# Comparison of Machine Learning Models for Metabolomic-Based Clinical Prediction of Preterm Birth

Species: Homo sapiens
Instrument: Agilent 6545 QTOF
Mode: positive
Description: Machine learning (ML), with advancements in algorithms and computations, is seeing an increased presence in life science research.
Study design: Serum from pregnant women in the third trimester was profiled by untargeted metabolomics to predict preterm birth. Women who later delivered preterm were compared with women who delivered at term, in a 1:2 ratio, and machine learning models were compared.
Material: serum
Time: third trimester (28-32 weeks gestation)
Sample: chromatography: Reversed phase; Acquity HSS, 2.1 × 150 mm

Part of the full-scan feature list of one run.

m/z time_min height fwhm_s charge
155.001 2.22 2.5e3 7 -
124.028 2.22 2.2e3 7 -
99.044 2.22 1.9e3 7 -
247.049 2.22 1.8e3 7 -
240.084 2.22 6.5e2 9 -
277.065 2.22 5.9e2 5 -
299.047 2.22 5.7e2 5 -
212.000 2.23 6.1e2 7 -
139.036 2.23 2.6e3 9 -
157.047 2.23 1.8e3 6 -
136.087 2.25 6.6e2 7 -
320.095 2.26 8.8e2 8 -
120.081 2.26 6.9e2 8 -
193.045 2.27 1.0e3 6 -
113.060 2.27 8.9e2 6 -
164.921 2.29 7.5e2 57 -
204.123 2.29 9.4e2 7 -
144.071 2.29 5.6e2 5 -
213.073 2.31 3.1e3 11 -
247.129 2.32 7.1e2 8 -
216.196 2.32 5.9e2 9 -
228.969 2.33 6.4e2 49 -
152.069 2.34 1.7e3 16 -
156.063 2.35 2.7e3 7 -
155.068 2.37 7.5e2 9 -
88.510 2.40 6.4e2 21 -
164.033 2.40 7.1e2 7 -
130.086 2.42 3.8e3 11 -
229.104 2.43 7.2e2 13 -
111.092 2.43 1.6e3 5 -
136.076 2.45 9.4e2 7 -
234.133 2.45 2.7e3 10 1
201.074 2.45 7.9e2 8 -
203.023 2.45 5.8e2 6 -
224.089 2.46 5.6e2 8 -
202.144 2.47 1.7e3 7 -
209.092 2.47 3.9e3 7 -
141.052 2.47 8.2e2 5 -
305.085 2.47 6.3e2 10 -
136.526 2.47 5.4e2 14 -
215.053 2.48 3.9e3 10 1
216.123 2.48 1.0e3 7 -
227.186 2.48 7.9e2 11 -
168.063 2.48 8.4e2 10 -
260.149 2.48 8.0e2 13 -
275.110 2.49 5.8e2 14 -
172.097 2.50 1.1e3 8 -
243.083 2.51 1.3e3 13 -
226.105 2.51 6.0e2 11 -
239.089 2.53 7.7e2 8 -
471.230 2.54 8.0e2 8 -
296.080 2.54 6.4e2 7 -
105.069 2.54 1.1e3 8 -
118.065 2.54 6.1e2 8 -
210.050 2.55 2.8e3 7 -
149.060 2.55 4.3e3 7 1
77.039 2.55 2.2e3 7 -
102.047 2.55 1.1e3 7 -
282.120 2.55 1.0e3 5 -
283.165 2.55 9.4e2 8 -
119.072 2.55 8.3e2 7 -
188.068 2.56 3.6e3 6 1
93.070 2.56 1.3e3 7 -
91.055 2.56 2.2e3 7 -
225.123 2.56 1.7e3 13 -
250.038 2.56 1.0e3 6 -
280.092 2.56 6.3e2 6 -
175.108 2.58 1.1e3 9 -
328.138 2.59 1.7e3 18 -
310.128 2.59 6.9e2 17 -
191.079 2.59 5.5e2 9 -
265.155 2.59 6.0e2 6 -
189.044 2.60 3.9e3 6 1
118.047 2.60 1.7e3 6 -
193.045 2.60 8.1e2 7 -
87.081 2.61 1.4e3 6 -
306.150 2.61 1.0e3 31 -
92.536 2.61 1.7e3 7 -
113.060 2.62 8.6e2 6 -
233.033 2.62 5.6e2 6 -
184.028 2.64 6.0e2 7 -
199.058 2.64 2.0e3 10 -
227.089 2.65 3.3e3 18 1
90.029 2.65 6.8e2 7 -
187.058 2.65 1.4e3 6 -
158.118 2.68 1.9e3 6 -
191.069 2.68 9.5e2 7 -
90.091 2.68 2.0e3 9 -
114.092 2.69 9.6e2 9 -
215.125 2.69 8.5e2 6 -
285.178 2.70 1.3e3 5 -
204.123 2.70 1.2e3 6 -
237.107 2.70 7.2e2 7 -
104.008 2.70 6.2e2 101 -
240.101 2.70 6.0e2 12 -
133.105 2.71 1.1e3 8 -
96.961 2.72 5.9e2 78 -
125.071 2.72 2.9e3 6 -
192.064 2.74 4.2e3 7 1
180.102 2.74 8.8e2 5 -
169.084 2.75 1.3e3 9 -
190.144 2.75 6.6e2 6 -
181.083 2.76 5.8e2 5 -
186.074 2.77 1.5e3 5 -
132.004 2.77 2.5e3 113 -
139.076 2.77 1.7e3 6 -
146.041 2.77 9.9e2 6 -
187.095 2.77 8.6e2 6 -
217.104 2.77 6.7e2 14 -
186.957 2.78 7.7e2 72 -
245.033 2.78 6.9e2 5 -
279.131 2.78 5.8e2 8 -
165.053 2.78 5.7e2 5 -
219.134 2.78 5.7e2 5 -
81.521 2.79 2.3e3 61 -
120.531 2.79 1.7e3 6 -
97.065 2.79 8.2e2 6 -
249.126 2.79 6.0e2 5 -
326.243 2.79 5.6e2 6 -
84.959 2.79 2.3e3 172 -
125.060 2.79 1.8e3 6 -
195.063 2.80 9.9e2 6 -
239.089 2.80 9.7e2 7 -
295.128 2.81 2.5e3 6 1
205.095 2.81 6.2e2 7 -
164.069 2.82 1.2e3 6 -
224.127 2.82 8.0e2 7 -
185.042 2.83 1.3e3 6 -
185.078 2.84 2.2e3 6 -
307.162 2.84 1.2e3 6 -
334.173 2.84 1.2e3 6 -
208.097 2.84 1.1e3 8 -
147.053 2.84 9.0e2 7 -
240.085 2.84 7.0e2 9 -
269.149 2.84 6.3e2 7 -
216.123 2.85 3.8e3 4 1
321.141 2.85 2.4e3 6 1
230.081 2.85 1.8e3 6 -
176.070 2.85 5.9e2 7 -
247.148 2.85 6.7e2 4 -
158.003 2.86 1.1e3 99 -
299.159 2.86 8.4e2 6 -
320.157 2.86 1.2e3 6 -
182.079 2.87 9.4e2 7 -
171.063 2.87 2.8e3 5 -
207.088 2.88 3.4e3 5 -
224.090 2.88 1.1e3 8 -
217.087 2.89 9.9e2 3 -
167.068 2.90 1.7e3 5 -
123.092 2.90 9.9e2 24 -
215.089 2.90 7.7e2 6 -
152.069 2.90 6.7e2 6 -
171.582 2.90 5.4e2 5 -
200.071 2.90 1.2e3 4 -
191.093 2.90 6.3e2 5 -
315.190 2.90 6.0e2 5 -
319.139 2.91 1.6e3 5 -
260.160 2.91 1.2e3 5 -
302.147 2.91 8.7e2 6 -
212.128 2.91 6.5e2 11 -
61.008 2.92 2.8e3 60 -
244.154 2.92 1.4e3 3 -
68.993 2.92 2.4e3 128 -
342.155 2.92 8.7e2 4 -
289.125 2.92 5.7e2 5 -
102.092 2.94 2.7e3 5 -
209.079 2.94 8.0e2 6 -
172.133 2.95 7.7e2 5 -
164.069 2.95 1.2e3 6 -
107.542 2.95 7.7e2 5 -
155.069 2.95 7.1e2 12 -
219.054 2.96 2.7e3 4 -
233.077 2.96 8.8e2 4 -
212.149 2.96 6.4e2 4 -
203.139 2.96 4.2e3 4 1
117.039 2.96 3.6e3 5 -
87.028 2.96 8.6e2 4 -
133.052 2.96 5.5e2 3 -
279.075 2.97 3.9e3 4 1
181.048 2.97 2.9e3 6 -
138.053 2.97 2.6e3 6 -
264.614 2.98 1.9e3 4 2
116.070 2.98 1.7e3 6 -
125.107 2.98 1.6e3 5 -
188.032 2.98 1.1e3 5 -
273.094 2.99 1.1e3 5 -
220.117 2.99 9.9e2 5 -
206.139 2.99 8.3e2 4 -
242.100 3.00 1.2e3 5 -
178.122 3.00 6.5e2 18 -
379.711 3.00 3.7e3 3 2
147.031 3.01 1.1e3 34 -
395.178 3.01 8.0e2 5 -
192.027 3.01 5.7e2 5 -
125.986 3.01 3.7e3 174 -
231.084 3.02 2.8e3 4 1
245.099 3.02 2.2e3 5 -
207.024 3.02 9.9e2 4 -
138.091 3.02 9.3e2 4 -
437.311 3.02 9.2e2 4 -
